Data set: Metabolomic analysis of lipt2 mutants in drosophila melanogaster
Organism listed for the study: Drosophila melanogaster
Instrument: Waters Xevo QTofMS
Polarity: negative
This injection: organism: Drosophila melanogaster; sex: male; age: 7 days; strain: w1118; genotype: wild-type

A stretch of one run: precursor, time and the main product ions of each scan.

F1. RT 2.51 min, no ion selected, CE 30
# m/e;intensity
59.0148;1.00
143.0397;0.81
128.0361;0.42
134.0448;0.31
217.0165;0.31
156.9754;0.26
112.9837;0.25
74.0287;0.19
78.9633;0.19
99.0536;0.19
159.0003;0.19
179.0540;0.19
80.9686;0.12
96.0607;0.12
96.9262;0.12
96.9731;0.12
126.9879;0.12
131.0819;0.12
181.0640;0.12
202.9924;0.12
224.0720;0.12
238.9150;0.12

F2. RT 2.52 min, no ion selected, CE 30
# m/e;intensity
59.0154;1.00
143.0445;0.50
128.0389;0.36
156.9796;0.29
160.0072;0.21
174.9884;0.21
179.0393;0.21
199.0737;0.21
350.0644;0.21
59.6233;0.14
118.9737;0.14
123.0467;0.14
166.0991;0.14
173.0166;0.14
188.9630;0.14
203.0151;0.14
217.0154;0.14
305.8430;0.14
354.0695;0.14
744.7935;0.14
136.5676;0.07
137.3094;0.07

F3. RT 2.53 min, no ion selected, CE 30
# m/e;intensity
59.0131;1.00
143.0512;0.60
179.0477;0.50
156.9787;0.40
112.9879;0.30
145.0600;0.30
217.0083;0.30
78.9651;0.20
100.1419;0.20
102.9658;0.20
113.0304;0.20
126.9986;0.20
144.0576;0.20
166.0991;0.20
173.0001;0.20
254.0480;0.20
266.0446;0.20
306.0862;0.20
373.9884;0.20
132.3552;0.10
137.3614;0.10
141.2449;0.10

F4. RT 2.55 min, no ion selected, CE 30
# m/e;intensity
59.0142;1.00
217.0016;0.95
143.0447;0.56
173.0211;0.44
202.9941;0.44
99.0587;0.33
156.9808;0.33
178.9482;0.33
59.7512;0.22
96.9668;0.22
119.0290;0.22
128.0334;0.22
134.0452;0.22
138.8553;0.22
177.0385;0.22
179.0435;0.22
181.9954;0.22
183.0786;0.22
207.0323;0.22
132.4209;0.11
134.7951;0.11
138.6275;0.11

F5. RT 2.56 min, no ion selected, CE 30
# m/e;intensity
59.0140;1.00
128.0389;0.43
216.9894;0.34
197.0594;0.26
202.9877;0.26
210.0900;0.26
113.0001;0.17
142.9643;0.17
143.0477;0.17
153.0711;0.17
164.9244;0.17
173.0211;0.17
174.9989;0.17
179.0562;0.17
188.9757;0.17
746.7934;0.17
113.1786;0.09
113.4622;0.09
116.7609;0.09
118.2386;0.09
119.8294;0.09
121.2772;0.09

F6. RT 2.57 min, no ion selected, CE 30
# m/e;intensity
59.0150;1.00
216.9988;0.50
112.9848;0.40
78.9549;0.30
142.9680;0.30
143.0422;0.30
156.9764;0.30
98.9779;0.20
142.4909;0.20
145.0490;0.20
158.9982;0.20
166.1075;0.20
188.9763;0.20
199.9332;0.20
202.9839;0.20
272.0815;0.20
615.8492;0.20
131.6341;0.10
131.7141;0.10
140.3347;0.10
143.6815;0.10
145.4270;0.10

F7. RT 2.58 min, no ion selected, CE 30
# m/e;intensity
59.0122;1.00
112.9854;0.68
217.0070;0.59
156.9965;0.50
143.0380;0.38
202.9905;0.38
104.3342;0.25
114.9662;0.25
129.0215;0.25
141.0081;0.25
142.9756;0.25
170.8349;0.25
173.0001;0.25
192.9541;0.25
253.0284;0.25
254.0941;0.25
274.8759;0.25
344.0075;0.25
988.6825;0.25
122.6145;0.12
122.7129;0.12
122.7970;0.12

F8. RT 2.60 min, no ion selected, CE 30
# m/e;intensity
202.9862;1.00
59.0191;0.80
112.9844;0.80
141.0175;0.80
143.0551;0.80
156.9879;0.80
217.0098;0.80
118.9192;0.71
119.0227;0.60
164.9227;0.60
173.0148;0.60
175.0011;0.60
188.9776;0.60
197.0661;0.60
74.0276;0.40
78.9539;0.40
118.9597;0.40
127.0128;0.40
142.9714;0.40
160.0159;0.40
160.8869;0.40
167.1548;0.40

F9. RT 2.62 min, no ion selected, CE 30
# m/e;intensity
59.0162;1.00
202.9869;0.45
217.0192;0.45
127.0040;0.36
156.9913;0.36
78.9536;0.27
159.0108;0.27
118.9250;0.18
128.0255;0.18
141.0604;0.18
160.0159;0.18
149.5384;0.09
150.7580;0.09
154.7385;0.09
160.7421;0.09
161.6114;0.09
163.5758;0.09
166.6714;0.09
170.4498;0.09
173.7516;0.09
174.5297;0.09
175.5951;0.09

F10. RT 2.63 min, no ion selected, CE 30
# m/e;intensity
59.0156;1.00
141.0160;0.37
156.9825;0.22
217.0080;0.22
74.9941;0.15
78.9593;0.15
87.0373;0.15
110.9375;0.15
124.0650;0.15
126.9945;0.15
134.0528;0.15
158.9985;0.15
187.0589;0.15
188.9718;0.15
202.9925;0.15
210.0716;0.15
391.8652;0.15
160.3244;0.07
165.4379;0.07
168.3619;0.07
172.6333;0.07
178.5137;0.07

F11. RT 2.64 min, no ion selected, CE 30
# m/e;intensity
59.0157;1.00
217.0015;0.38
70.0305;0.25
74.9334;0.25
78.9595;0.25
118.9214;0.25
134.0389;0.25
135.0452;0.25
143.0439;0.25
156.9785;0.25
160.9632;0.25
173.0083;0.25
174.9777;0.25
256.9665;0.25
376.0716;0.25
111.2045;0.12
114.4028;0.12
115.3133;0.12
120.4062;0.12
121.2635;0.12
121.3122;0.12
122.6917;0.12

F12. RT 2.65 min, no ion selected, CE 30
# m/e;intensity
59.0153;1.00
202.9899;0.68
216.9994;0.68
174.9941;0.57
112.9951;0.35
78.9611;0.34
354.0816;0.34
94.9270;0.23
102.9144;0.23
118.9214;0.23
156.9869;0.23
160.9592;0.23
168.8353;0.23
172.8498;0.23
195.5113;0.23
217.0480;0.23
464.8614;0.23
112.9641;0.14
174.9316;0.12
158.2282;0.11
159.7150;0.11
160.5089;0.11

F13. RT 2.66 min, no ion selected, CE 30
# m/e;intensity
59.0138;1.00
156.9853;0.78
216.9946;0.69
112.9898;0.35
134.0434;0.26
173.0252;0.26
104.9500;0.17
126.9986;0.17
135.0490;0.17
160.9753;0.17
200.9790;0.17
202.9925;0.17
210.0947;0.17
650.0454;0.17
148.6096;0.09
149.4144;0.09
151.5844;0.09
154.5887;0.09
164.4691;0.09
176.3015;0.09
177.5835;0.09
179.6166;0.09

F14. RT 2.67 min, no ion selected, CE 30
# m/e;intensity
59.0130;1.00
134.0500;0.43
126.9994;0.37
202.9837;0.24
156.9802;0.18
173.0123;0.18
188.9737;0.18
112.9865;0.12
119.0290;0.12
141.0081;0.12
143.0439;0.12
189.9485;0.12
218.0111;0.12
137.6217;0.06
140.3873;0.06
140.8083;0.06
142.2867;0.06
143.4233;0.06
144.4349;0.06
144.6789;0.06
149.2363;0.06
151.2178;0.06

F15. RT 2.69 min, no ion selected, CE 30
# m/e;intensity
59.0144;1.00
173.0111;0.51
217.0023;0.51
142.9627;0.31
156.9724;0.31
113.0641;0.20
118.9152;0.20
134.0528;0.20
136.7120;0.20
141.0121;0.20
143.0441;0.20
168.8187;0.20
172.8293;0.20
354.0634;0.20
376.0239;0.20
376.1129;0.20
838.2111;0.20
157.5907;0.10
174.3035;0.10
175.3432;0.10
176.4865;0.10
191.2885;0.10

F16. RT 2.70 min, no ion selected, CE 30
# m/e;intensity
59.0098;1.00
134.0511;0.88
156.9785;0.62
216.9920;0.50
78.9611;0.38
175.0011;0.38
147.0640;0.25
151.0347;0.25
188.9838;0.25
194.9975;0.25
242.9452;0.25
131.5396;0.12
135.2003;0.12
142.6801;0.12
166.2381;0.12
168.7407;0.12
171.5687;0.12
175.2592;0.12
175.4185;0.12
183.4348;0.12
196.3011;0.12
204.5403;0.12

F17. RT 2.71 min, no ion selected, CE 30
# m/e;intensity
59.0139;1.00
134.0470;0.84
216.9955;0.62
156.9785;0.49
127.0037;0.37
143.0491;0.37
147.0739;0.37
170.8264;0.37
202.9899;0.37
78.9705;0.25
86.0639;0.25
102.9625;0.25
104.5089;0.25
148.9537;0.25
168.8435;0.25
328.0583;0.25
368.2392;0.25
480.3192;0.25
107.2227;0.12
114.5317;0.12
118.3282;0.12
123.5359;0.12

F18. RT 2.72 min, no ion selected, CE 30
# m/e;intensity
134.0452;1.00
59.0147;0.65
217.0038;0.58
147.0587;0.50
141.0195;0.33
156.9817;0.33
135.0417;0.25
178.9230;0.25
312.0745;0.25
92.9209;0.17
96.9668;0.17
112.9865;0.17
127.0065;0.17
128.0402;0.17
146.0391;0.17
158.9548;0.17
172.8367;0.17
173.0166;0.17
176.2373;0.17
202.9610;0.17
205.0350;0.17
215.0121;0.17

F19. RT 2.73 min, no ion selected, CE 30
# m/e;intensity
134.0509;1.00
59.0159;0.67
147.0623;0.42
102.9541;0.21
141.0129;0.21
174.9897;0.21
317.1339;0.21
156.9724;0.16
217.0016;0.16
92.1555;0.11
112.9798;0.11
114.9456;0.11
118.9152;0.11
136.9272;0.11
148.0614;0.11
170.8388;0.11
202.9793;0.11
249.7763;0.11
276.9446;0.11
354.8928;0.11
428.8977;0.11
139.6072;0.05

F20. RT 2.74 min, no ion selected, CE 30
# m/e;intensity
147.0715;1.00
59.0172;0.61
134.0453;0.55
141.0214;0.22
217.0214;0.22
148.0611;0.17
205.0113;0.17
215.0657;0.17
317.1302;0.17
59.0468;0.11
99.0475;0.11
112.9764;0.11
118.9082;0.11
131.0021;0.11
160.9907;0.11
173.0087;0.11
202.9971;0.11
366.0750;0.11
129.6126;0.06
130.6975;0.06
133.4077;0.06
135.3404;0.06

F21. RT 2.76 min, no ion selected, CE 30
# m/e;intensity
147.0655;1.00
59.0143;0.96
134.0559;0.29
156.9765;0.17
174.9837;0.17
317.1307;0.17
202.9811;0.13
216.9987;0.13
118.9250;0.09
136.3560;0.09
148.0652;0.09
158.9187;0.09
159.0106;0.09
172.8209;0.09
215.0399;0.09
239.0872;0.09
310.0939;0.09
335.4547;0.09
376.9141;0.09
520.9381;0.09
137.7853;0.04
138.6798;0.04

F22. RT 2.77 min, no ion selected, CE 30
# m/e;intensity
147.0668;1.00
59.0159;0.83
317.1253;0.27
118.9170;0.26
134.0533;0.18
78.9666;0.13
205.0205;0.13
92.9239;0.09
126.9945;0.09
148.0730;0.09
156.9902;0.09
159.0027;0.09
162.9117;0.09
173.0044;0.09
174.9947;0.09
178.0437;0.09
215.0259;0.09
215.0678;0.09
217.0202;0.09
334.9998;0.09
374.9901;0.09
377.9943;0.09

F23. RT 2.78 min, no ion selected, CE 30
# m/e;intensity
59.0154;1.00
147.0735;0.56
317.1185;0.37
215.0570;0.19
216.9991;0.19
160.9796;0.15
83.0558;0.11
112.9932;0.11
157.0000;0.11
141.0226;0.07
170.8553;0.07
179.0608;0.07
205.0429;0.07
206.1572;0.07
290.9821;0.07
373.0293;0.07
494.4134;0.07

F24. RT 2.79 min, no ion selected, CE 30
# m/e;intensity
147.0661;1.00
59.0128;0.92
173.0061;0.29
215.0535;0.23
148.0789;0.21
174.9879;0.21
317.1470;0.21
203.0025;0.17
229.0673;0.17
217.0131;0.12
60.0182;0.08
112.0482;0.08
114.0368;0.08
118.9187;0.08
119.0327;0.08
134.0418;0.08
162.9116;0.08
205.0429;0.08
228.1809;0.08
333.1112;0.08
404.0382;0.08
563.4426;0.08

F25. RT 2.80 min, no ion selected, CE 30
# m/e;intensity
147.0704;1.00
59.0132;0.78
317.1251;0.26
118.9187;0.15
173.0230;0.15
216.9899;0.13
141.0137;0.11
156.9825;0.11
332.9566;0.11
84.0470;0.08
86.0582;0.08
112.9801;0.08
126.7668;0.08
134.0528;0.08
142.9640;0.08
152.9535;0.08
158.9906;0.08
160.9796;0.08
166.0948;0.08
174.9904;0.08
177.0219;0.08
179.0690;0.08

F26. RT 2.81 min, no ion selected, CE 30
# m/e;intensity
147.0668;1.00
59.0157;0.79
217.0053;0.26
202.9985;0.21
317.1204;0.21
156.9842;0.16
92.9302;0.11
112.9899;0.11
113.0742;0.11
135.4328;0.11
173.0377;0.11
174.9947;0.11
215.0493;0.11
284.9198;0.11
384.1595;0.11
384.8202;0.11
538.1650;0.11
143.7880;0.05
144.6178;0.05
148.2002;0.05
148.6096;0.05
150.7037;0.05

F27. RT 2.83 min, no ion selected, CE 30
# m/e;intensity
59.0157;1.00
147.0659;0.88
202.9890;0.27
173.0097;0.24
118.9313;0.18
141.0096;0.18
156.9868;0.18
176.9835;0.18
216.9989;0.18
78.9649;0.12
99.0448;0.12
102.9368;0.12
112.9865;0.12
134.0455;0.12
144.0352;0.12
207.0277;0.12
215.0630;0.12
229.9944;0.12
317.1096;0.12
326.1048;0.12
421.7928;0.12
116.5624;0.06

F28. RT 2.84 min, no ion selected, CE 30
# m/e;intensity
59.0149;1.00
217.0001;0.64
147.0678;0.62
156.9801;0.57
174.9931;0.33
317.1245;0.29
78.9498;0.21
126.9879;0.21
74.0276;0.14
96.9668;0.14
120.2392;0.14
141.0190;0.14
144.0473;0.14
146.6570;0.14
170.8928;0.14
173.0044;0.14
174.8187;0.14
205.0255;0.14
215.0493;0.14
140.3347;0.07
152.7810;0.07
159.2266;0.07

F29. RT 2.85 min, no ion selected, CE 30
# m/e;intensity
59.0153;1.00
147.0675;0.71
217.0084;0.43
141.0115;0.21
156.9919;0.21
173.0108;0.21
174.9884;0.21
202.9878;0.21
57.0359;0.14
60.0156;0.14
130.0713;0.14
144.0433;0.14
146.9411;0.14
153.0516;0.14
174.8477;0.14
176.3217;0.14
204.9484;0.14
360.9934;0.14
368.1898;0.14
588.8312;0.14
118.4248;0.07
122.6076;0.07

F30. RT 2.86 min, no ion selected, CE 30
# m/e;intensity
59.0138;1.00
173.0183;0.24
216.9843;0.24
114.9697;0.18
144.0432;0.18
147.0831;0.18
157.0797;0.18
60.1707;0.12
78.9649;0.12
96.9732;0.12
106.9766;0.12
116.0360;0.12
128.9525;0.12
150.9450;0.12
160.9629;0.12
164.9170;0.12
172.0425;0.12
174.4496;0.12
174.9912;0.12
202.9880;0.12
215.0493;0.12
218.8776;0.12
